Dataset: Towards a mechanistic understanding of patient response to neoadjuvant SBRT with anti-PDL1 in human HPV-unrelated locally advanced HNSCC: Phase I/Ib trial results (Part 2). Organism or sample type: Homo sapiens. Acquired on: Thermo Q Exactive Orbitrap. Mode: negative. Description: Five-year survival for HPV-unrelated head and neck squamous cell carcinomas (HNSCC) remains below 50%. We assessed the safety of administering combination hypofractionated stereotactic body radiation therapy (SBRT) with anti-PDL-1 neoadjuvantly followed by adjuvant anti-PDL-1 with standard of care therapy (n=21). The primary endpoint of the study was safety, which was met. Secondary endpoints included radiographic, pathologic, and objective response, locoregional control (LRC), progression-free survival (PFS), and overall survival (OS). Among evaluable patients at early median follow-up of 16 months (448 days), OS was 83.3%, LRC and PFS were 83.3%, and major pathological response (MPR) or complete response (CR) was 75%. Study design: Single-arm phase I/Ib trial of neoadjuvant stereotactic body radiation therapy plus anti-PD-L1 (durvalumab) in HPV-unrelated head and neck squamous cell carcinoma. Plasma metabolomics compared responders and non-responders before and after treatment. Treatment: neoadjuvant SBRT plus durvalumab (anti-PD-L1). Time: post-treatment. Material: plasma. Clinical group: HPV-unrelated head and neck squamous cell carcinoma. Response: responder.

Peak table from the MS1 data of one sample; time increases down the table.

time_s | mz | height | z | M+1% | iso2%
246 | 254.961 | 1.2e4 | - | - | -
246 | 196.072 | 1.2e4 | - | - | -
246 | 128.979 | 1.1e4 | - | - | -
246 | 228.931 | 1.0e4 | - | - | -
246 | 207.088 | 1.0e4 | - | - | -
246 | 196.868 | 9.9e3 | - | - | -
247 | 152.977 | 8.3e4 | - | - | -
247 | 218.949 | 4.6e4 | - | - | -
247 | 178.902 | 1.5e4 | - | - | -
247 | 156.954 | 1.2e4 | - | - | -
247 | 142.982 | 1.1e4 | - | - | -
247 | 176.057 | 9.0e3 | - | - | -
247 | 94.924 | 2.2e4 | - | - | -
247 | 111.055 | 2.0e4 | - | - | -
247 | 149.054 | 1.4e4 | - | - | -
247 | 172.051 | 1.3e4 | - | - | -
247 | 92.013 | 1.2e4 | - | - | -
247 | 151.069 | 8.7e3 | - | - | -
247 | 230.104 | 7.9e3 | - | - | -
247 | 102.955 | 1.2e5 | - | - | -
247 | 135.055 | 4.6e4 | - | - | -
247 | 74.960 | 3.6e4 | - | - | -
247 | 128.958 | 2.9e4 | - | - | -
247 | 180.972 | 2.8e4 | - | - | -
247 | 118.941 | 1.9e4 | - | - | -
247 | 174.886 | 1.9e4 | - | - | -
247 | 157.011 | 1.7e4 | - | - | -
247 | 154.927 | 1.6e4 | - | - | -
247 | 203.057 | 1.2e4 | - | - | -
247 | 130.956 | 1.2e4 | - | - | -
247 | 199.062 | 9.7e3 | - | - | -
247 | 142.974 | 8.7e3 | - | - | -
247 | 248.960 | 8.6e3 | - | - | -
248 | 168.077 | 1.6e4 | - | - | -
248 | 176.046 | 1.6e4 | - | - | -
248 | 153.066 | 1.2e4 | - | - | -
248 | 330.033 | 7.2e3 | - | - | -
249 | 157.061 | 1.3e4 | - | - | -
249 | 139.061 | 9.7e3 | - | - | -
249 | 200.836 | 7.1e3 | - | - | -
249 | 149.046 | 5.6e4 | - | - | -
249 | 160.051 | 4.1e4 | - | - | -
249 | 178.061 | 3.3e4 | - | - | -
249 | 191.056 | 2.1e4 | - | - | -
249 | 167.056 | 1.3e4 | - | - | -
249 | 323.028 | 8.7e3 | - | - | -
250 | 121.039 | 9.2e4 | - | - | -
250 | 144.922 | 9.0e4 | - | - | -
250 | 139.050 | 4.7e4 | - | - | -
250 | 152.938 | 3.0e4 | - | - | -
250 | 231.937 | 2.6e4 | - | - | -
250 | 151.061 | 1.7e4 | - | - | -
250 | 108.044 | 1.3e4 | - | - | -
250 | 181.072 | 9.3e3 | - | - | -
250 | 163.050 | 9.3e3 | - | - | -
250 | 220.083 | 8.2e3 | - | - | -
250 | 164.045 | 6.5e4 | - | - | -
250 | 94.028 | 4.8e4 | - | - | -
250 | 166.061 | 4.3e4 | - | - | -
250 | 84.019 | 3.7e4 | - | - | -
250 | 161.046 | 3.6e4 | - | - | -
250 | 179.056 | 3.1e4 | - | - | -
250 | 193.072 | 2.4e4 | - | - | -
250 | 141.984 | 1.7e4 | - | - | -
250 | 180.077 | 1.6e4 | - | - | -
250 | 145.922 | 1.5e4 | - | - | -
250 | 108.027 | 1.3e4 | - | - | -
250 | 88.039 | 1.1e4 | - | - | -
250 | 96.027 | 1.0e4 | - | - | -
250 | 155.946 | 1.0e4 | - | - | -
250 | 207.945 | 9.4e3 | - | - | -
250 | 209.067 | 9.2e3 | - | - | -
250 | 142.061 | 9.1e3 | - | - | -
250 | 199.133 | 8.4e3 | - | - | -
250 | 206.068 | 8.4e3 | - | - | -
251 | 180.041 | 8.2e3 | - | - | -
251 | 238.833 | 5.2e4 | - | - | -
251 | 174.946 | 2.8e4 | - | - | -
251 | 232.979 | 7.6e3 | - | - | -
251 | 98.043 | 7.3e3 | - | - | -
252 | 154.935 | 9.7e3 | - | - | -
252 | 218.963 | 2.6e4 | - | - | -
252 | 402.995 | 2.4e4 | - | - | -
253 | 145.061 | 8.2e3 | - | - | -
253 | 122.974 | 1.6e4 | - | - | -
253 | 189.041 | 6.2e3 | - | - | -
255 | 336.795 | 7.9e3 | - | - | -
255 | 339.796 | 8.5e3 | - | - | -
255 | 82.016 | 6.6e3 | - | - | -
255 | 174.040 | 5.1e3 | - | - | -
256 | 232.924 | 6.7e3 | - | - | -
257 | 258.868 | 9.5e3 | - | - | -
257 | 117.019 | 8.3e3 | - | - | -
257 | 209.067 | 7.4e3 | - | - | -
257 | 150.961 | 6.5e3 | - | - | -
257 | 199.133 | 5.8e3 | - | - | -
257 | 144.897 | 6.2e3 | - | - | -
257 | 173.956 | 2.7e4 | - | - | -
257 | 254.865 | 1.8e4 | - | - | -
257 | 250.867 | 1.7e4 | - | - | -
257 | 252.865 | 1.1e4 | - | - | -
257 | 266.862 | 7.2e3 | - | - | -
257 | 147.019 | 5.7e3 | - | - | -
257 | 148.014 | 5.4e3 | - | - | -
259 | 338.988 | 1.7e4 | - | - | -
259 | 255.866 | 1.0e4 | - | - | -
259 | 342.798 | 8.7e3 | - | - | -
259 | 131.045 | 7.1e3 | - | - | -
259 | 99.924 | 1.1e5 | - | - | -
259 | 150.888 | 6.5e4 | - | - | -
259 | 96.976 | 2.9e4 | - | - | -
259 | 256.865 | 2.7e4 | - | - | -
259 | 198.953 | 2.6e4 | - | - | -
259 | 152.885 | 2.1e4 | - | - | -
259 | 253.866 | 2.1e4 | - | - | -
259 | 120.895 | 1.7e4 | - | - | -
259 | 136.897 | 1.6e4 | - | - | -
259 | 214.949 | 1.4e4 | - | - | -
259 | 294.831 | 1.3e4 | - | - | -
259 | 133.013 | 1.2e4 | - | - | -
259 | 270.860 | 1.1e4 | - | - | -
259 | 131.045 | 1.1e4 | - | - | -
259 | 285.942 | 1.1e4 | - | - | -
259 | 133.922 | 9.9e3 | - | - | -
259 | 125.928 | 9.7e3 | - | - | -
259 | 76.957 | 9.5e3 | - | - | -
259 | 200.858 | 9.4e3 | - | - | -
259 | 216.900 | 9.1e3 | - | - | -
259 | 172.889 | 8.1e3 | - | - | -
259 | 130.050 | 8.0e3 | - | - | -
259 | 192.853 | 7.8e3 | - | - | -
259 | 88.039 | 7.7e3 | - | - | -
259 | 106.013 | 7.6e3 | - | - | -
259 | 155.107 | 7.6e3 | - | - | -
259 | 96.027 | 7.5e3 | - | - | -
259 | 172.917 | 7.1e3 | - | - | -
259 | 198.856 | 6.8e3 | - | - | -
259 | 197.957 | 6.5e3 | - | - | -
262 | 92.013 | 5.9e3 | - | - | -
262 | 117.918 | 5.3e3 | - | - | -
262 | 98.011 | 6.4e3 | - | - | -
262 | 82.016 | 6.1e3 | - | - | -
262 | 145.014 | 5.8e3 | - | - | -
263 | 174.933 | 6.0e3 | - | - | -
263 | 161.082 | 6.7e3 | - | - | -
263 | 97.028 | 6.1e3 | - | - | -
264 | 176.887 | 7.4e3 | - | - | -
264 | 116.070 | 6.1e3 | - | - | -
264 | 137.071 | 6.0e3 | - | - | -
264 | 128.009 | 5.7e3 | - | - | -
264 | 116.042 | 5.0e3 | - | - | -
265 | 269.861 | 7.8e3 | - | - | -
265 | 175.888 | 6.7e3 | - | - | -
265 | 199.170 | 5.3e3 | - | - | -
265 | 140.899 | 5.5e3 | - | - | -
265 | 158.126 | 5.4e3 | - | - | -
265 | 141.923 | 4.6e3 | - | - | -
266 | 272.861 | 1.2e4 | - | - | -
266 | 266.862 | 8.1e3 | - | - | -
266 | 96.983 | 6.8e3 | - | - | -
266 | 171.040 | 6.1e3 | - | - | -
266 | 172.889 | 6.0e3 | - | - | -
266 | 190.954 | 5.4e3 | - | - | -
266 | 110.071 | 5.3e3 | - | - | -
266 | 183.933 | 5.8e3 | - | - | -
266 | 171.909 | 5.7e3 | - | - | -
266 | 214.851 | 5.6e3 | - | - | -
267 | 131.045 | 5.7e3 | - | - | -
267 | 200.965 | 5.6e3 | - | - | -
267 | 144.897 | 5.5e3 | - | - | -
267 | 189.041 | 5.1e3 | - | - | -
267 | 141.019 | 6.0e3 | - | - | -
269 | 173.056 | 6.6e3 | - | - | -
269 | 115.002 | 8.3e3 | - | - | -
269 | 216.900 | 7.6e3 | - | - | -
269 | 163.025 | 6.8e3 | - | - | -
269 | 214.846 | 6.5e3 | - | - | -
269 | 155.035 | 6.2e3 | - | - | -
269 | 145.061 | 5.8e3 | - | - | -
269 | 126.934 | 5.4e3 | - | - | -
269 | 209.067 | 5.4e3 | - | - | -
269 | 149.936 | 5.2e3 | - | - | -
269 | 142.982 | 4.6e3 | - | - | -
270 | 151.025 | 8.1e3 | - | - | -
270 | 106.003 | 7.9e3 | - | - | -
270 | 93.019 | 6.8e3 | - | - | -
270 | 96.027 | 6.8e3 | - | - | -
270 | 264.952 | 6.3e3 | - | - | -
270 | 193.023 | 5.4e3 | - | - | -
270 | 136.897 | 1.1e4 | - | - | -
270 | 124.003 | 5.6e3 | - | - | -
271 | 117.019 | 7.5e3 | - | - | -
271 | 68.994 | 6.5e3 | - | - | -
271 | 145.922 | 4.8e3 | - | - | -
271 | 171.040 | 4.5e3 | - | - | -
271 | 130.058 | 4.3e3 | - | - | -
272 | 162.019 | 6.5e3 | - | - | -
272 | 79.016 | 6.8e3 | - | - | -
272 | 133.998 | 6.4e3 | - | - | -
273 | 148.014 | 6.8e3 | - | - | -
274 | 131.045 | 9.4e3 | - | - | -
274 | 206.897 | 8.0e3 | - | - | -
274 | 135.038 | 6.7e3 | - | - | -
274 | 86.006 | 6.0e3 | - | - | -
274 | 180.077 | 5.8e3 | - | - | -
274 | 142.982 | 5.7e3 | - | - | -
274 | 266.862 | 5.6e3 | - | - | -
274 | 292.945 | 5.5e3 | - | - | -
274 | 168.988 | 4.9e3 | - | - | -
274 | 126.038 | 4.7e3 | - | - | -
274 | 269.861 | 4.5e3 | - | - | -
274 | 144.029 | 6.7e3 | - | - | -
274 | 106.013 | 6.5e3 | - | - | -
274 | 128.009 | 6.2e3 | - | - | -
274 | 158.126 | 5.8e3 | - | - | -
274 | 92.013 | 4.0e3 | - | - | -
275 | 143.035 | 6.8e3 | - | - | -
275 | 154.927 | 6.7e3 | - | - | -
275 | 202.073 | 5.6e3 | - | - | -
275 | 125.023 | 5.2e3 | - | - | -
275 | 76.957 | 4.8e3 | - | - | -
275 | 193.926 | 4.8e3 | - | - | -
275 | 129.988 | 4.6e3 | - | - | -
276 | 203.056 | 6.2e3 | - | - | -
276 | 203.092 | 5.2e3 | - | - | -
276 | 149.054 | 5.4e3 | - | - | -
277 | 194.939 | 6.5e3 | - | - | -
277 | 147.019 | 5.6e3 | - | - | -
277 | 285.989 | 5.5e3 | - | - | -
277 | 140.899 | 4.7e3 | - | - | -
277 | 180.855 | 4.5e3 | - | - | -
277 | 221.067 | 4.2e3 | - | - | -
277 | 121.014 | 6.5e3 | - | - | -
277 | 163.025 | 6.4e3 | - | - | -
277 | 206.871 | 5.3e3 | - | - | -
277 | 83.012 | 4.9e3 | - | - | -
277 | 111.038 | 4.4e3 | - | - | -
278 | 126.934 | 6.2e3 | - | - | -
278 | 165.077 | 5.9e3 | - | - | -
278 | 109.022 | 4.4e3 | - | - | -
279 | 153.041 | 4.8e3 | - | - | -
280 | 93.019 | 5.3e3 | - | - | -
280 | 211.921 | 5.3e3 | - | - | -
280 | 156.056 | 4.4e3 | - | - | -
281 | 213.149 | 5.7e3 | - | - | -
281 | 154.050 | 5.6e3 | - | - | -
281 | 124.003 | 5.2e3 | - | - | -
281 | 184.915 | 5.1e3 | - | - | -
281 | 214.851 | 7.5e3 | - | - | -
281 | 113.925 | 5.5e3 | - | - | -
281 | 130.956 | 5.4e3 | - | - | -
281 | 135.038 | 5.1e3 | - | - | -
282 | 133.998 | 4.7e3 | - | - | -
282 | 172.917 | 5.8e3 | - | - | -
282 | 190.954 | 5.2e3 | - | - | -
282 | 206.897 | 5.0e3 | - | - | -
282 | 185.154 | 5.0e3 | - | - | -
282 | 189.041 | 4.8e3 | - | - | -
282 | 150.001 | 4.6e3 | - | - | -
282 | 209.067 | 4.4e3 | - | - | -
282 | 150.961 | 4.0e3 | - | - | -
283 | 107.037 | 6.1e3 | - | - | -
283 | 214.846 | 4.7e3 | - | - | -
283 | 157.024 | 4.5e3 | - | - | -
283 | 115.002 | 7.7e3 | - | - | -
283 | 129.018 | 7.7e3 | - | - | -
283 | 154.935 | 4.6e3 | - | - | -
284 | 112.936 | 5.6e3 | - | - | -
284 | 111.038 | 5.2e3 | - | - | -
284 | 137.071 | 5.2e3 | - | - | -
284 | 145.061 | 5.1e3 | - | - | -
284 | 131.045 | 9.2e3 | - | - | -
284 | 125.928 | 4.9e3 | - | - | -
284 | 68.994 | 4.7e3 | - | - | -
285 | 136.897 | 8.7e3 | - | - | -
285 | 93.000 | 5.9e3 | - | - | -
285 | 146.965 | 4.6e3 | - | - | -
285 | 255.866 | 5.9e3 | - | - | -
285 | 135.038 | 4.4e3 | - | - | -
285 | 241.217 | 4.3e3 | - | - | -
286 | 111.044 | 4.8e3 | - | - | -
287 | 131.035 | 1.7e4 | - | - | -
287 | 160.938 | 4.2e3 | - | - | -
287 | 185.056 | 4.0e3 | - | - | -
287 | 117.019 | 8.8e3 | - | - | -
287 | 148.014 | 7.5e3 | - | - | -
287 | 106.003 | 7.5e3 | - | - | -
287 | 79.016 | 6.9e3 | - | - | -
287 | 133.998 | 6.6e3 | - | - | -
287 | 163.025 | 5.8e3 | - | - | -
287 | 143.035 | 5.2e3 | - | - | -
288 | 206.871 | 6.3e3 | - | - | -
288 | 93.044 | 5.8e3 | - | - | -
288 | 313.826 | 5.5e3 | - | - | -
288 | 167.056 | 6.0e3 | - | - | -
288 | 135.066 | 4.8e3 | - | - | -
288 | 203.056 | 4.7e3 | - | - | -
288 | 196.072 | 4.7e3 | - | - | -
288 | 165.077 | 4.7e3 | - | - | -
288 | 156.056 | 4.2e3 | - | - | -
289 | 111.038 | 5.2e3 | - | - | -
289 | 124.003 | 5.2e3 | - | - | -
289 | 340.000 | 3.9e3 | - | - | -
289 | 171.040 | 6.0e3 | - | - | -
289 | 112.026 | 5.3e3 | - | - | -
290 | 285.942 | 5.8e3 | - | - | -
290 | 145.024 | 5.7e3 | - | - | -
290 | 176.887 | 5.3e3 | - | - | -
290 | 172.889 | 4.9e3 | - | - | -
290 | 76.011 | 4.8e3 | - | - | -
290 | 149.060 | 4.2e3 | - | - | -
290 | 135.038 | 5.8e3 | - | - | -
291 | 142.995 | 5.6e3 | - | - | -
292 | 126.864 | 4.0e3 | - | - | -
293 | 139.075 | 5.9e3 | - | - | -
293 | 198.905 | 5.3e3 | - | - | -
293 | 243.909 | 5.0e3 | - | - | -
293 | 91.930 | 4.9e3 | - | - | -
293 | 125.023 | 4.1e3 | - | - | -
294 | 173.056 | 5.9e3 | - | - | -
294 | 160.938 | 4.7e3 | - | - | -
294 | 83.995 | 4.6e3 | - | - | -
294 | 106.016 | 4.5e3 | - | - | -
294 | 126.038 | 4.3e3 | - | - | -
294 | 167.070 | 4.1e3 | - | - | -
294 | 183.066 | 3.7e3 | - | - | -
294 | 129.988 | 3.7e3 | - | - | -
295 | 143.008 | 4.7e3 | - | - | -
295 | 203.057 | 4.4e3 | - | - | -
295 | 115.002 | 6.5e3 | - | - | -
295 | 352.997 | 4.5e3 | - | - | -
296 | 217.853 | 5.2e3 | - | - | -
296 | 192.853 | 5.2e3 | - | - | -
297 | 152.034 | 4.2e3 | - | - | -
298 | 264.952 | 4.1e3 | - | - | -
299 | 156.056 | 4.0e3 | - | - | -
